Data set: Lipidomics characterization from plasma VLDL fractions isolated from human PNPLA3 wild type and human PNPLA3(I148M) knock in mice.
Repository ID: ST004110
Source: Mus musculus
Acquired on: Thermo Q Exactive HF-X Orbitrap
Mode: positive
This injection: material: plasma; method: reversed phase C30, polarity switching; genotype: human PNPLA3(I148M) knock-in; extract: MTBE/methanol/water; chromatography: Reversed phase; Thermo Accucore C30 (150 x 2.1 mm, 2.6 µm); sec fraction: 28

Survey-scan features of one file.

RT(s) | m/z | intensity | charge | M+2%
816 | 687.6359 | 1.3e6 | - | -
817 | 239.1115 | 2.8e6 | - | -
820 | 742.5756 | 2.9e6 | 1 | -
822 | 772.5862 | 2.7e7 | 1 | 14
822 | 768.5914 | 2.0e7 | 1 | 14
823 | 794.6068 | 1.7e7 | 1 | 12
823 | 724.5288 | 6.4e6 | 1 | 13
823 | 799.6049 | 1.2e6 | - | -
824 | 723.6024 | 9.8e6 | 1 | 13
826 | 735.6382 | 2.4e6 | 1 | 16
827 | 906.6079 | 2.7e6 | 1 | 19
827 | 253.0908 | 2.5e6 | - | -
827 | 713.6566 | 1.6e6 | 1 | -
832 | 820.6230 | 1.6e6 | 1 | -
833 | 860.6174 | 7.6e6 | 1 | 19
835 | 834.6021 | 3.1e8 | 1 | 16
835 | 856.5836 | 1.3e7 | 1 | 15
835 | 208.6457 | 3.0e6 | 2 | -
835 | 208.8965 | 1.6e6 | - | -
836 | 744.5910 | 8.0e6 | 1 | 14
836 | 208.6521 | 2.3e6 | 2 | -
836 | 771.6100 | 1.3e6 | - | -
837 | 834.5291 | 1.3e6 | 1 | -
838 | 734.5704 | 6.7e7 | 1 | 12
838 | 756.5524 | 2.4e6 | 1 | -
839 | 731.6071 | 1.1e7 | 1 | 12
839 | 700.5287 | 1.3e6 | 1 | -
841 | 726.5444 | 1.7e6 | 1 | 16
843 | 782.5678 | 2.1e7 | - | -
845 | 760.5863 | 6.0e8 | 1 | 13
845 | 771.5760 | 2.7e6 | 2 | -
845 | 798.6014 | 2.7e6 | 1 | 15
847 | 783.5715 | 1.1e7 | - | -
847 | 783.0692 | 1.3e6 | - | -
850 | 786.6015 | 6.0e7 | 1 | 13
852 | 783.6366 | 3.1e6 | 1 | 17
852 | 267.1064 | 2.1e6 | - | -
852 | 789.6824 | 1.3e6 | - | -
853 | 723.6022 | 4.2e6 | 1 | 15
853 | 808.5836 | 3.1e6 | - | -
853 | 253.0907 | 1.9e6 | 1 | -
853 | 239.1115 | 1.8e6 | - | -
853 | 707.6067 | 1.8e6 | 1 | -
854 | 792.5545 | 1.0e7 | 1 | 14
858 | 202.6458 | 6.3e6 | 2 | -
858 | 202.8965 | 3.3e6 | - | -
859 | 821.5909 | 2.6e6 | 2 | -
859 | 833.0858 | 1.3e6 | - | -
860 | 810.6019 | 6.0e8 | 1 | 15
860 | 832.5831 | 1.9e7 | 1 | -
860 | 202.6519 | 4.9e6 | 2 | -
860 | 757.6222 | 2.9e6 | 1 | 13
860 | 202.9026 | 2.4e6 | - | -
860 | 906.6076 | 1.4e6 | 1 | -
865 | 837.6204 | 7.3e6 | 1 | -
866 | 723.6022 | 3.4e6 | 1 | 13
866 | 809.6537 | 1.8e6 | - | -
866 | 707.6071 | 1.5e6 | 1 | -
866 | 253.0907 | 1.4e6 | - | -
867 | 1005.8580 | 1.7e7 | 1 | 25
867 | 1071.9403 | 5.9e6 | 1 | 27
867 | 814.6179 | 3.1e6 | - | -
867 | 1027.9140 | 2.7e6 | 1 | 31
867 | 1043.9452 | 1.4e6 | 1 | -
868 | 1000.9029 | 2.5e6 | 1 | 30
868 | 983.8763 | 3.5e7 | 1 | 26
868 | 550.6291 | 5.5e6 | 1 | 10
870 | 963.9078 | 7.6e6 | 1 | 21
871 | 786.6706 | 4.7e6 | 1 | -
871 | 786.7122 | 2.1e6 | 1 | -
874 | 786.6022 | 7.2e8 | 1 | 13
874 | 808.5836 | 2.1e7 | 1 | -
874 | 797.5913 | 3.4e6 | 2 | -
875 | 809.0846 | 1.3e6 | - | -
878 | 768.5551 | 1.7e7 | 1 | 14
882 | 818.6068 | 2.9e6 | 1 | -
887 | 1005.8581 | 6.5e6 | 1 | 26
889 | 848.6174 | 3.6e6 | 1 | 16
892 | 744.5552 | 5.9e6 | 1 | 13
892 | 796.6222 | 2.3e6 | 1 | 12
894 | 824.6155 | 1.7e6 | 1 | 18
894 | 822.6364 | 1.6e6 | 1 | -
894 | 718.5760 | 1.2e6 | 1 | -
898 | 744.5914 | 1.6e6 | - | -
898 | 836.6171 | 7.3e6 | 1 | 30
898 | 774.6020 | 6.9e6 | 1 | 14
899 | 835.6037 | 1.9e6 | - | -
900 | 812.6176 | 8.3e7 | 1 | 15
903 | 776.5602 | 1.4e7 | 1 | 13
903 | 820.6224 | 5.0e6 | 1 | -
908 | 720.5912 | 3.4e6 | 1 | 17
908 | 794.6070 | 2.1e6 | 1 | -
909 | 747.6102 | 4.2e6 | 1 | -
912 | 746.6068 | 8.8e6 | - | -
914 | 824.6175 | 7.4e6 | 1 | 14
921 | 778.5758 | 1.1e7 | 1 | 14
927 | 800.6177 | 1.4e7 | 1 | 14
927 | 752.5600 | 6.0e6 | 1 | 13
928 | 838.6333 | 3.5e6 | 1 | 17
931 | 796.6228 | 5.4e6 | 1 | 16
